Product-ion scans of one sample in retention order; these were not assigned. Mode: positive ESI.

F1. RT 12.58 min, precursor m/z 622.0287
248.988 : 63; 271.933 : 66; 331.952 : 82; 339.253 : 81; 475.994 : 63; 477.991 : 78; 619.428 : 62; 619.491 : 419; 620.491 : 143; 622.031 : 1000

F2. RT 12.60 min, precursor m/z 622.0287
204.968 : 92; 245.934 : 88; 321.243 : 95; 339.253 : 131; 373.962 : 73; 540.009 : 131; 619.416 : 104; 619.494 : 427; 620.496 : 280; 622.026 : 1000

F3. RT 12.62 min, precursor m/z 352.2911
82.065 : 42; 86.094 : 59; 125.001 : 66; 184.073 : 1000; 185.078 : 77; 256.266 : 46; 264.268 : 747; 265.274 : 115; 343.290 : 113; 343.788 : 77

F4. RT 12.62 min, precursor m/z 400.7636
184.074 : 1000; 294.160 : 194; 371.240 : 191; 380.252 : 390; 380.753 : 194; 381.244 : 183; 389.257 : 723; 389.758 : 225; 390.758 : 254; 391.331 : 144

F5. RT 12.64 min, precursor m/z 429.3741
133.089 : 85; 138.101 : 83; 165.088 : 261; 184.070 : 163; 191.106 : 157; 205.122 : 122; 233.149 : 92; 309.360 : 89; 427.191 : 85; 429.374 : 1000

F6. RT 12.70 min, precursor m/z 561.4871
83.088 : 176; 95.087 : 154; 145.099 : 182; 221.188 : 164; 380.245 : 157; 436.304 : 176; 543.501 : 223; 559.472 : 302; 559.518 : 239; 561.491 : 1000

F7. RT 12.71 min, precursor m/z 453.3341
161.059 : 27; 183.179 : 26; 187.035 : 511; 188.039 : 47; 264.269 : 23; 322.868 : 29; 432.709 : 27; 450.398 : 37; 451.295 : 44; 453.336 : 1000

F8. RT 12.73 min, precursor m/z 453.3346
87.061 : 24; 111.113 : 28; 187.038 : 711; 188.038 : 67; 193.036 : 21; 205.048 : 87; 421.201 : 34; 450.284 : 32; 451.210 : 40; 453.336 : 1000

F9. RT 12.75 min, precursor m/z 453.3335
187.036 : 475; 188.039 : 86; 205.042 : 28; 231.059 : 11; 261.173 : 10; 285.826 : 14; 381.818 : 16; 421.506 : 11; 450.749 : 10; 453.335 : 1000

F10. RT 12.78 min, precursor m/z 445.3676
135.116 : 332; 139.071 : 385; 149.135 : 312; 184.070 : 404; 189.007 : 476; 190.912 : 327; 307.298 : 716; 428.354 : 298; 431.396 : 327; 445.366 : 1000

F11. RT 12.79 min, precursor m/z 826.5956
86.097 : 29; 124.998 : 86; 184.073 : 1000; 185.077 : 34; 305.980 : 109; 808.585 : 120; 810.604 : 41; 811.599 : 46; 823.623 : 31; 826.606 : 38

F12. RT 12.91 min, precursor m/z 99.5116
79.994 : 145; 88.003 : 1000; 97.009 : 243; 97.999 : 221

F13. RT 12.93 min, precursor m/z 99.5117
78.997 : 366; 83.997 : 236; 88.003 : 1000; 97.010 : 958; 98.009 : 83

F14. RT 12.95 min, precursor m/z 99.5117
83.996 : 111; 88.003 : 538; 97.009 : 1000; 98.005 : 175

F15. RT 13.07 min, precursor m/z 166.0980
80.947 : 109; 83.059 : 216; 91.049 : 103; 107.059 : 98; 124.085 : 733; 125.078 : 124; 126.060 : 112; 148.078 : 121; 149.074 : 201; 166.098 : 1000

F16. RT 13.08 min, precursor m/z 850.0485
146.977 : 94; 184.073 : 468; 445.123 : 83; 667.526 : 116; 675.972 : 112; 808.001 : 1000; 809.013 : 88; 834.595 : 92; 846.635 : 88; 850.055 : 281

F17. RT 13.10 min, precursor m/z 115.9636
92.946 : 88; 115.964 : 1000

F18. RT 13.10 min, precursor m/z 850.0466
125.001 : 57; 184.073 : 349; 236.960 : 68; 245.937 : 65; 319.934 : 77; 469.957 : 66; 807.997 : 1000; 809.005 : 159; 847.499 : 62; 850.046 : 109

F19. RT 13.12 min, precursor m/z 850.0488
146.983 : 135; 175.991 : 125; 184.073 : 653; 305.978 : 173; 355.070 : 312; 371.107 : 141; 675.985 : 195; 807.997 : 1000; 808.990 : 200; 850.046 : 164

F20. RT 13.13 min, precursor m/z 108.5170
82.063 : 914; 106.011 : 1000

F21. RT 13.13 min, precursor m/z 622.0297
229.939 : 63; 269.931 : 102; 413.972 : 65; 475.987 : 58; 477.996 : 112; 479.001 : 55; 540.006 : 126; 558.011 : 72; 620.432 : 96; 622.028 : 1000

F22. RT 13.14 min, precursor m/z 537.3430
104.107 : 80; 199.095 : 84; 239.022 : 82; 245.228 : 91; 282.289 : 166; 288.802 : 91; 309.128 : 85; 484.931 : 92; 489.802 : 103; 537.341 : 1000

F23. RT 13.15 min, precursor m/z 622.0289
125.989 : 75; 243.936 : 66; 265.164 : 52; 267.941 : 84; 269.940 : 48; 339.260 : 47; 475.994 : 62; 477.984 : 73; 538.324 : 55; 622.032 : 1000

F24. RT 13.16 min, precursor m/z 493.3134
79.988 : 52; 109.100 : 51; 135.078 : 45; 185.160 : 49; 219.107 : 51; 243.120 : 49; 318.790 : 108; 437.202 : 68; 490.436 : 71; 493.316 : 1000

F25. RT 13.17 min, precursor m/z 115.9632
76.934 : 101; 115.963 : 1000

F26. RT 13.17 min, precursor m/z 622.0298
113.074 : 40; 269.941 : 54; 290.920 : 46; 331.947 : 39; 456.010 : 57; 540.004 : 110; 558.033 : 68; 619.513 : 64; 620.443 : 66; 622.028 : 1000

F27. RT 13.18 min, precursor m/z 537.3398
90.977 : 64; 282.276 : 224; 318.792 : 146; 408.786 : 63; 471.795 : 62; 489.810 : 144; 490.796 : 63; 507.789 : 64; 534.358 : 84; 537.341 : 1000

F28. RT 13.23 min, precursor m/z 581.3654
140.115 : 50; 153.127 : 58; 199.095 : 75; 226.132 : 56; 283.262 : 65; 330.847 : 56; 397.234 : 51; 409.880 : 53; 564.523 : 90; 581.369 : 1000

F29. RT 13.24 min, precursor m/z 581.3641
83.085 : 55; 215.086 : 61; 282.279 : 67; 386.277 : 58; 521.552 : 66; 545.492 : 78; 561.587 : 53; 579.281 : 53; 579.351 : 116; 581.364 : 1000

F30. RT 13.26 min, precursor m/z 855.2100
184.073 : 246; 285.004 : 115; 355.069 : 158; 357.075 : 126; 359.032 : 140; 371.103 : 154; 372.107 : 122; 373.098 : 106; 445.120 : 127; 855.209 : 1000

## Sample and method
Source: Homo sapiens
Mass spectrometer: maXis 4G
Preparation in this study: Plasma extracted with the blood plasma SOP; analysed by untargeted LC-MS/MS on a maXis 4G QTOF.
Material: blood plasma
Clinical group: liver cirrhosis
Data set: Nobel twin study blood plasma
